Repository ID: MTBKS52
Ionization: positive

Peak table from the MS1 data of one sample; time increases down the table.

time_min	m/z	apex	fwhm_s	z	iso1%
2.93	113.966	5.8e1	11	-	-
2.93	335.118	4.3e1	2	-	-
2.93	135.105	3.5e1	4	-	-
2.93	417.241	1.3e1	3	-	-
2.94	318.170	1.7e1	4	-	-
2.94	102.091	7.1e0	5	-	-
2.95	115.965	9.0e0	4	-	-
2.95	182.978	8.5e0	6	-	-
2.95	619.287	5.1e0	5	-	-
2.96	114.075	1.2e1	6	-	-
2.96	149.960	8.6e0	4	-	-
2.97	158.966	8.0e1	19	-	-
2.99	100.509	9.1e0	5	-	-
3.00	704.258	5.1e0	5	-	-
3.01	130.971	5.0e1	27	-	-
3.02	314.098	2.4e1	3	-	-
3.02	136.067	1.5e1	4	-	-
3.02	230.148	4.5e0	4	-	-
3.03	171.153	7.1e0	3	-	-
3.04	321.123	8.1e0	6	-	-
3.04	157.041	4.1e0	3	-	-
3.04	700.188	1.6e1	4	-	-
3.04	145.938	1.2e1	7	-	-
3.05	501.132	6.6e1	5	-	-
3.05	114.074	1.4e1	4	-	-
3.07	115.078	5.1e0	5	-	-
3.09	295.173	1.7e1	3	-	-
3.09	149.042	1.1e1	4	-	-
3.10	229.161	1.1e2	7	-	-
3.10	182.966	8.1e0	4	-	-
3.10	132.104	7.1e0	4	-	-
3.10	314.200	6.1e0	6	-	-
3.11	348.184	2.2e1	4	-	-
3.11	116.074	2.0e1	3	-	-
3.12	114.968	1.2e1	4	-	-
3.13	113.968	5.1e1	2	-	-
3.13	462.243	8.1e0	4	-	-
3.14	141.961	3.9e1	6	-	-
3.15	128.955	4.8e1	9	-	-
3.15	186.960	2.6e1	5	-	-
3.16	113.965	5.4e1	5	-	-
3.16	441.098	2.6e1	4	-	-
3.16	111.979	2.1e1	3	-	-
3.18	261.140	2.8e1	2	-	-
3.18	192.069	2.0e1	5	-	-
3.19	413.152	9.2e1	5	-	-
3.21	147.064	7.1e0	4	-	-
3.21	353.092	5.8e1	3	-	-
3.21	141.961	3.5e1	4	-	-
3.21	116.068	8.1e0	5	-	-
3.21	149.042	7.8e0	10	-	-
3.22	406.137	9.5e1	3	-	-
3.23	111.022	2.9e1	11	-	-
3.23	140.055	2.3e1	4	-	-
3.27	128.955	4.7e1	5	-	-
3.27	449.233	9.1e0	6	-	-
3.28	744.212	1.0e1	4	-	-
3.28	434.198	5.1e0	4	-	-
3.29	158.965	8.7e1	3	-	-
3.29	112.962	9.2e0	7	-	-
3.30	417.238	1.1e1	5	-	-
3.31	141.965	4.6e1	23	-	-
3.31	375.229	1.5e1	4	-	-
3.31	127.041	5.5e0	5	-	-
3.31	419.129	4.0e1	4	-	-
3.33	186.961	2.8e1	8	-	-
3.36	129.048	6.1e0	5	-	-
3.37	139.026	7.6e0	5	-	-
3.38	464.178	4.4e1	4	-	-
3.38	102.086	8.1e0	5	-	-
3.38	110.017	6.1e0	8	-	-
3.39	111.021	2.5e1	6	-	-
3.39	112.961	1.2e1	4	-	-
3.42	376.175	9.8e0	4	-	-
3.42	403.267	8.5e0	4	-	-
3.42	115.108	4.1e0	5	-	-
3.42	406.168	5.4e0	4	-	-
3.45	111.983	1.4e1	4	-	-
3.46	154.999	9.1e0	4	-	-
3.46	362.059	4.1e0	4	-	-
3.49	158.967	9.3e1	23	-	-
3.50	130.970	5.7e1	13	-	-
3.51	110.013	9.1e0	3	-	-
3.52	113.966	5.6e1	16	-	-
3.53	111.024	3.1e1	10	-	-
3.54	594.808	5.3e1	3	-	-
3.54	115.966	1.3e1	5	-	-
3.54	586.232	7.3e0	5	-	-
3.55	363.110	4.3e1	3	-	-
3.58	457.119	6.4e1	4	-	-
3.58	110.025	1.3e1	7	-	-
3.59	128.953	3.9e1	6	-	-
3.59	603.142	1.1e2	4	-	-
3.59	1214.207	5.6e1	3	-	-
3.60	535.280	5.1e0	4	-	-
3.61	580.726	1.6e1	3	-	-
3.62	156.977	6.1e0	4	-	-
3.63	406.162	2.2e1	6	-	-
3.64	446.255	1.3e1	3	-	-
3.64	568.292	7.1e0	5	-	-
3.64	111.986	1.4e1	3	-	-
3.65	114.074	1.1e1	9	-	-
3.65	102.088	9.1e0	5	-	-
3.65	644.270	7.1e0	3	-	-
3.66	113.968	4.9e1	13	-	-
3.67	463.032	1.0e1	3	-	-
3.68	147.051	4.4e1	3	-	-
3.73	111.021	2.6e1	12	-	-
3.75	667.849	3.9e1	4	-	-
3.76	408.187	1.1e2	3	-	-
3.77	452.159	2.1e1	3	-	-
3.78	130.969	4.9e1	5	-	-
3.78	111.982	1.8e1	7	-	-
3.79	318.207	2.7e1	3	-	-
3.79	604.134	2.4e1	2	-	-
3.81	681.086	6.8e1	3	-	-
3.81	586.085	1.1e1	4	-	-
3.81	145.940	1.0e1	5	-	-
3.81	583.555	2.7e1	4	-	-
3.81	602.299	8.1e0	5	-	-
3.82	100.508	8.7e0	7	-	-
3.83	407.182	3.6e1	6	-	-
3.86	408.182	1.1e2	4	-	-
3.86	634.074	1.0e2	3	-	-
3.86	1183.296	5.2e1	6	-	-
3.87	600.124	5.0e1	3	-	-
3.89	158.963	5.8e1	4	-	-
3.92	209.160	1.0e2	3	-	-
3.92	1274.255	1.1e2	2	-	-
3.92	649.119	4.3e1	4	-	-
3.96	111.022	2.7e1	7	-	-
3.97	291.180	9.9e1	3	-	-
3.97	727.223	8.8e1	5	-	-
3.97	114.971	1.2e1	5	-	-
3.97	113.968	5.2e1	9	-	-
3.97	758.234	5.1e1	3	-	-
3.98	411.194	1.4e1	4	-	-
3.99	128.954	4.9e1	14	-	-
4.00	112.006	1.6e1	4	-	-
4.01	130.972	5.1e1	16	-	-
4.02	158.968	8.7e1	14	-	-
4.02	209.158	7.8e1	3	-	-
4.03	113.963	4.0e1	7	-	-
4.03	431.241	1.5e1	4	-	-
4.05	532.256	1.6e1	5	-	-
4.06	114.076	8.1e0	3	-	-
4.07	665.098	4.1e1	4	-	-
4.08	729.237	4.3e1	3	-	-
4.08	197.113	1.1e1	3	-	-
4.09	113.967	4.8e1	4	-	-
4.09	186.959	2.6e1	5	-	-
4.10	169.986	1.4e1	7	-	-
4.10	177.069	1.3e1	4	-	-
4.11	610.271	4.2e1	4	-	-
4.11	581.160	3.0e1	3	1	37
4.11	181.050	1.5e1	4	-	-
4.11	110.018	8.9e0	3	-	-
4.12	883.419	2.3e1	4	-	-
4.12	112.967	1.1e1	6	-	-
4.13	757.222	1.8e1	4	-	-
4.15	618.072	1.1e2	5	-	-
4.15	330.559	3.4e1	3	-	-
4.15	112.024	8.1e0	6	-	-
4.16	445.121	5.1e1	2	-	-
4.16	566.866	4.6e1	4	-	-
4.17	605.120	1.2e1	4	-	-
4.19	181.056	1.0e2	3	-	-
4.19	644.325	4.5e1	4	-	-
4.19	145.941	1.2e1	5	-	-
4.21	141.964	3.6e1	10	-	-
4.22	177.060	4.4e1	2	-	-
4.22	128.956	3.6e1	6	-	-
4.23	237.196	8.9e1	4	-	-
4.24	110.021	9.7e0	5	-	-
4.25	168.071	5.0e1	4	-	-
4.25	113.967	4.8e1	13	-	-
4.25	363.097	1.4e1	5	-	-
4.25	611.151	5.7e1	8	-	-
4.26	129.130	4.1e1	5	-	-
4.28	599.178	6.4e1	4	-	-
4.28	633.136	5.8e1	5	-	-
4.28	595.736	4.1e1	4	-	-
4.29	1244.268	8.1e1	3	-	-
4.29	650.373	9.1e0	4	-	-
4.30	618.141	4.1e1	4	-	-
4.30	653.102	2.5e1	4	-	-
4.30	435.232	3.6e1	3	-	-
4.31	578.156	1.8e1	4	-	-
4.33	111.022	3.9e1	16	-	-
4.33	112.018	1.2e1	8	-	-
4.36	579.195	2.9e1	3	-	-
4.36	141.964	3.5e1	5	-	-
4.36	111.985	1.9e1	8	-	-
4.38	395.101	8.0e1	3	-	-
4.40	665.097	2.2e1	5	-	-
4.40	786.116	1.9e1	3	-	-
4.41	801.198	7.8e1	3	1	50
4.41	1573.374	6.9e1	3	-	-
4.41	840.137	5.3e1	5	-	-
4.41	790.830	3.6e1	3	-	-
4.42	819.215	1.0e2	3	-	-
4.42	1303.268	9.4e1	3	-	-
4.42	1272.342	4.2e1	2	-	-
4.42	652.140	1.6e1	4	-	-
4.42	724.107	1.5e1	3	-	-
4.42	835.176	1.3e1	4	-	-
4.43	1465.298	6.2e1	4	-	-
4.44	804.453	3.9e1	4	-	-
4.45	579.169	8.1e1	8	-	-
4.48	158.967	9.0e1	18	-	-
4.48	115.965	1.6e1	5	-	-
4.49	111.018	4.0e1	4	-	-
4.51	113.966	6.1e1	7	-	-
4.51	358.309	1.5e1	4	-	-
4.52	171.991	9.1e0	6	-	-
4.53	596.164	9.3e1	4	-	-
4.54	130.971	5.3e1	14	-	-
4.56	496.226	8.4e1	3	-	-
4.56	435.136	3.8e1	4	-	-
4.56	154.985	1.5e1	4	-	-
4.58	141.961	4.2e1	9	-	-
4.60	186.961	3.4e1	10	-	-
4.60	112.018	2.1e1	3	-	-
4.60	790.186	1.1e1	3	-	-
4.61	113.970	5.1e1	4	-	-
4.61	128.954	4.6e1	4	-	-
4.61	373.238	1.2e1	5	-	-
4.62	163.135	6.9e1	4	-	-
4.62	581.146	5.1e1	4	-	-
4.63	111.985	1.1e1	4	-	-
4.63	115.968	1.2e1	3	-	-
4.63	836.241	6.1e0	6	-	-
4.64	130.972	4.4e1	3	-	-
4.64	409.118	1.7e1	3	-	-
4.65	539.244	9.7e1	4	-	-
4.65	342.151	7.4e1	5	-	-
4.65	345.180	1.5e1	4	-	-
4.66	137.063	7.1e1	3	-	-
4.66	565.159	3.2e1	8	-	-
4.68	154.987	1.3e1	4	-	-
4.69	100.512	1.1e1	4	-	-
4.70	112.962	1.1e1	3	-	-
4.72	374.144	3.3e1	3	-	-
4.74	111.981	1.5e1	5	-	-
4.74	154.972	8.4e0	5	-	-
4.76	339.106	5.1e1	3	-	-
4.76	115.966	1.5e1	3	-	-
4.77	801.245	7.7e1	3	-	-
4.78	114.077	9.1e0	5	-	-
4.79	596.189	4.3e1	5	-	-
4.79	113.969	5.8e1	7	-	-
4.80	128.954	4.5e1	6	-	-
4.80	169.985	2.0e1	5	-	-
4.81	130.972	5.3e1	7	-	-
4.81	145.936	1.0e1	3	-	-
4.82	578.183	2.6e1	3	-	-
4.83	761.389	1.5e1	3	-	-
4.84	854.142	7.6e1	3	-	-
4.84	1134.214	5.4e1	3	-	-
4.84	709.236	1.3e1	4	-	-
4.85	833.232	6.2e1	3	-	-
4.86	624.288	4.2e1	8	-	-
4.86	795.143	3.2e1	4	-	-
4.87	1542.424	8.9e1	3	-	-
4.87	775.739	4.3e1	3	-	-
4.88	1595.306	7.7e1	3	1	48
4.88	809.158	4.1e1	3	-	-
4.88	648.076	3.8e1	4	-	-
4.89	171.997	1.3e1	5	-	-
4.90	595.182	7.5e1	4	-	-
4.90	186.985	7.9e0	5	-	-
4.91	348.095	5.4e1	6	-	-
4.93	463.114	3.1e1	4	-	-
4.96	355.122	7.0e1	4	-	-
4.96	817.262	1.0e1	4	-	-
4.97	186.967	3.5e1	3	-	-
5.00	145.942	1.1e1	5	-	-
5.01	110.015	1.7e1	4	-	-
5.01	515.198	3.5e1	5	-	-
5.01	189.097	2.8e1	3	-	-
5.01	511.256	1.6e1	3	-	-
5.01	650.256	9.4e0	4	-	-
5.02	661.179	4.4e1	4	-	-
5.03	209.159	6.0e1	3	-	-
5.04	701.179	3.3e1	4	-	-
5.05	182.981	1.0e1	4	-	-
5.06	331.082	4.2e1	3	-	-
5.06	493.141	3.9e1	6	-	-
5.07	158.969	1.1e2	9	-	-
5.07	112.017	1.8e1	6	-	-
5.07	871.331	6.5e0	4	-	-
5.08	111.983	1.9e1	5	-	-
5.08	117.954	1.0e1	4	-	-
5.11	111.021	5.4e1	17	-	-
5.12	177.062	2.4e1	4	-	-
5.12	569.203	5.1e1	4	-	-
5.12	112.959	9.1e0	4	-	-
5.13	393.201	6.4e1	2	-	-
5.13	788.212	4.1e1	3	-	-
5.13	133.103	2.5e1	3	-	-
5.13	110.017	2.0e1	8	-	-
5.14	787.221	5.9e1	5	-	-
5.14	112.965	1.6e1	6	-	-
5.14	171.999	1.4e1	5	-	-
5.17	145.932	1.0e1	4	-	-
5.18	799.183	9.1e1	3	1	59
5.18	111.018	5.0e1	4	-	-
5.18	141.966	4.7e1	6	-	-
5.18	111.983	2.3e1	5	-	-
5.18	114.972	1.2e1	4	-	-
5.19	115.969	1.5e1	4	-	-
5.22	182.985	1.6e1	6	-	-
5.22	358.137	1.0e1	2	-	-
5.23	802.266	2.7e1	3	-	-
5.24	105.040	2.6e1	3	-	-
5.26	891.205	1.0e2	4	-	-
5.26	857.195	3.2e1	4	-	-
5.28	141.965	4.4e1	5	-	-
5.28	844.176	1.9e1	5	-	-
5.29	1351.315	6.5e1	3	-	-
5.29	766.310	2.7e1	4	-	-
5.29	522.258	7.4e1	4	-	-
5.29	830.190	7.0e1	4	-	-
5.29	495.480	4.7e1	5	-	-
5.29	111.020	4.3e1	3	-	-
5.30	984.272	2.0e1	5	-	-
5.31	757.194	4.6e1	4	-	-
5.32	999.198	2.2e1	5	-	-
5.34	783.215	8.1e0	2	-	-
5.36	113.966	6.8e1	36	-	-
5.36	141.959	3.7e1	5	-	-
5.36	801.233	3.1e1	4	-	-
5.37	431.172	2.5e1	4	-	-
5.37	112.020	1.5e1	3	-	-
5.40	154.998	1.2e1	4	-	-
5.40	341.129	9.1e0	4	-	-
5.40	130.970	7.2e1	33	-	-
5.40	145.929	1.2e1	5	-	-
5.41	801.233	2.0e1	6	-	-
5.44	126.964	9.1e0	5	-	-
5.45	719.226	1.1e2	3	-	-
5.46	128.955	6.9e1	32	-	-
5.46	110.017	2.2e1	2	-	-
5.47	114.975	1.0e1	4	-	-
5.49	175.157	5.1e1	3	-	-
5.49	169.983	1.4e1	3	-	-
5.49	479.142	1.3e1	5	-	-
5.50	481.209	2.1e1	3	-	-
5.50	829.216	1.8e1	7	-	-
5.51	771.226	4.1e1	3	-	-
5.51	100.512	1.1e1	4	-	-
5.52	963.288	3.6e1	5	-	-
5.54	680.188	2.1e1	4	-	-
5.56	716.193	1.6e1	4	-	-
5.57	317.248	4.5e1	4	-	-
5.58	141.965	4.6e1	6	-	-
5.60	431.165	1.8e1	5	-	-
5.61	113.964	5.8e1	9	-	-
5.62	741.232	4.9e1	3	-	-
5.62	689.206	2.7e1	3	-	-
5.62	117.955	1.0e1	5	-	-
5.62	114.073	1.0e1	6	-	-
5.62	111.978	2.4e1	3	-	-
5.64	111.017	5.6e1	3	-	-
5.64	509.144	1.4e1	4	-	-
5.64	100.515	8.1e0	3	-	-
5.65	599.312	8.3e1	6	-	-
5.65	563.277	3.7e1	4	-	-
5.65	112.017	2.3e1	5	-	-
5.65	182.979	1.5e1	6	-	-
5.66	113.967	5.5e1	9	-	-
5.71	775.282	1.6e1	6	-	-
5.72	773.282	7.1e1	4	-	-
5.72	515.253	3.9e1	4	-	-
5.73	128.958	6.1e1	2	-	-
5.73	111.985	2.5e1	10	-	-
5.73	111.021	6.3e1	29	-	-
5.77	169.981	2.1e1	6	-	-
5.77	1052.268	1.5e1	6	-	-
5.79	186.959	3.3e1	3	-	-
5.80	426.024	1.2e1	3	-	-
5.81	112.018	3.7e1	6	-	-
5.82	130.972	5.6e1	18	-	-
5.83	115.963	1.4e1	6	-	-
5.84	141.963	5.6e1	9	-	-
5.85	112.962	1.1e1	3	-	-
5.86	113.966	8.5e1	63	-	-
5.87	141.966	5.9e1	19	-	-
5.89	233.998	2.7e1	4	-	-
5.89	775.208	3.8e1	5	-	-
5.92	1286.132	4.6e1	5	-	-
5.93	128.954	6.0e1	11	-	-
5.93	689.223	5.3e1	3	-	-
5.94	659.210	3.7e1	4	-	-
5.97	130.966	4.5e1	7	-	-
5.97	687.220	3.3e1	4	-	-
5.98	154.998	2.1e1	5	-	-
6.00	112.959	9.8e0	4	-	-
6.00	211.133	5.0e1	4	-	-
6.01	110.019	2.0e1	5	-	-
